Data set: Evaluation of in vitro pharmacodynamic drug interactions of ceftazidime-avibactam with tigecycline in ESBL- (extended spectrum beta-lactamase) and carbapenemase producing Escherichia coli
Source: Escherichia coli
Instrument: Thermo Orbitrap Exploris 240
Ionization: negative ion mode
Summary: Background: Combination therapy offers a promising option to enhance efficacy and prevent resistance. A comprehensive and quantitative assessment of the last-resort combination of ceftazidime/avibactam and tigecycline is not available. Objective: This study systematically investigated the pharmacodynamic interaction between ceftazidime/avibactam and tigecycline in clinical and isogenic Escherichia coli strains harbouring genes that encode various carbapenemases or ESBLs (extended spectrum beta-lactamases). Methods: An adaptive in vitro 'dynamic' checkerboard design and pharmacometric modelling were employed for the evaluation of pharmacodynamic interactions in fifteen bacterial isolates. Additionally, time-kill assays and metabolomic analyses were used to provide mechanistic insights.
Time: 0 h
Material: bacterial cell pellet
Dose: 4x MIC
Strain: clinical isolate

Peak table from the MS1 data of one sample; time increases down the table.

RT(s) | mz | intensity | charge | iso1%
312 | 61.0182 | 2.2e6 | - | -
312 | 221.8007 | 1.6e5 | - | -
312 | 137.0835 | 8.6e4 | - | -
312 | 138.9877 | 7.1e4 | - | -
312 | 222.0823 | 2.0e5 | - | -
312 | 223.7985 | 1.7e5 | - | -
312 | 137.1081 | 1.6e5 | - | -
312 | 137.1260 | 9.7e4 | - | -
313 | 306.1552 | 1.3e5 | - | -
313 | 179.0383 | 1.2e5 | - | -
313 | 272.0992 | 7.6e4 | - | -
314 | 131.0908 | 4.6e5 | 1 | 3
314 | 297.1984 | 2.7e5 | - | -
314 | 279.1163 | 2.1e5 | - | -
314 | 336.1489 | 8.5e4 | - | -
314 | 136.1013 | 8.9e5 | - | -
314 | 132.8680 | 5.7e5 | - | -
314 | 313.1724 | 1.5e5 | - | -
314 | 235.9537 | 1.2e5 | - | -
314 | 215.0652 | 8.3e4 | - | -
314 | 233.0925 | 7.9e4 | - | -
315 | 290.1813 | 2.0e5 | - | -
315 | 272.9685 | 8.5e4 | - | -
315 | 176.8263 | 7.9e4 | - | -
315 | 219.1077 | 8.3e5 | - | -
315 | 235.0817 | 2.9e5 | - | -
315 | 212.0906 | 2.7e5 | - | -
315 | 270.9716 | 8.4e4 | - | -
315 | 313.9312 | 8.4e4 | - | -
316 | 295.0938 | 1.4e5 | - | -
316 | 228.0646 | 9.4e4 | - | -
316 | 357.2075 | 9.3e4 | - | -
317 | 61.0182 | 2.2e6 | - | -
317 | 137.1270 | 9.4e4 | - | -
317 | 170.8334 | 1.1e6 | - | -
318 | 164.0580 | 1.5e5 | - | -
319 | 73.0295 | 6.6e5 | - | -
320 | 61.0181 | 2.1e6 | - | -
320 | 132.8680 | 5.1e5 | - | -
321 | 209.9492 | 2.7e5 | - | -
322 | 156.9910 | 4.3e5 | - | -
322 | 176.8262 | 8.6e4 | - | -
323 | 170.8334 | 1.5e6 | - | -
324 | 146.9661 | 2.3e6 | - | -
325 | 132.8680 | 5.2e5 | - | -
326 | 176.8263 | 9.4e4 | - | -
327 | 197.8523 | 9.8e5 | - | -
327 | 180.9237 | 1.3e5 | - | -
327 | 281.2487 | 8.9e5 | - | -
327 | 195.8554 | 8.3e5 | - | -
328 | 141.0170 | 1.7e6 | - | -
328 | 242.0784 | 2.6e5 | 1 | 10
328 | 199.8493 | 2.6e5 | 1 | 17
328 | 136.8634 | 1.6e5 | - | -
328 | 199.8513 | 1.6e5 | - | -
330 | 61.0181 | 2.1e6 | - | -
330 | 170.8334 | 1.4e6 | - | -
330 | 132.8680 | 5.2e5 | - | -
330 | 274.0934 | 7.8e5 | 1 | 12
330 | 337.0893 | 5.5e5 | 1 | 14
330 | 156.9910 | 4.7e5 | - | -
332 | 89.0245 | 2.6e5 | - | -
332 | 61.0182 | 2.0e6 | - | -
333 | 227.1403 | 6.4e5 | 1 | 12
333 | 176.8263 | 9.1e4 | - | -
335 | 61.0181 | 2.1e6 | - | -
337 | 61.9878 | 1.0e5 | - | -
337 | 170.8334 | 1.7e6 | - | -
337 | 172.8304 | 8.0e5 | - | -
337 | 136.1013 | 6.4e5 | - | -
337 | 176.8262 | 1.1e5 | - | -
339 | 61.0181 | 2.1e6 | - | -
339 | 155.0100 | 2.7e5 | 1 | 7
340 | 111.0201 | 2.9e5 | - | -
340 | 295.0938 | 1.5e5 | - | -
340 | 239.9875 | 1.5e5 | - | -
340 | 106.0412 | 8.1e4 | - | -
340 | 297.1983 | 1.9e5 | - | -
340 | 272.9685 | 1.2e5 | - | -
341 | 279.1162 | 2.2e5 | - | -
341 | 222.0822 | 2.2e5 | - | -
341 | 343.1659 | 1.5e5 | - | -
341 | 313.1724 | 1.3e5 | - | -
342 | 170.8334 | 1.5e6 | 1 | 6
342 | 136.1013 | 8.4e5 | - | -
342 | 195.8553 | 7.8e5 | - | -
342 | 219.1077 | 7.0e5 | 1 | 3
342 | 132.8680 | 5.5e5 | - | -
342 | 174.8292 | 3.0e5 | - | -
342 | 235.0817 | 3.0e5 | - | -
342 | 357.2073 | 1.0e5 | - | -
342 | 290.1812 | 7.6e4 | - | -
342 | 61.0181 | 2.1e6 | - | -
342 | 176.8262 | 9.7e4 | - | -
343 | 168.8364 | 9.9e5 | - | -
343 | 73.0295 | 5.3e5 | - | -
343 | 136.1076 | 1.5e5 | - | -
343 | 174.8273 | 1.5e5 | - | -
343 | 270.9715 | 9.5e4 | - | -
343 | 139.1089 | 8.3e4 | - | -
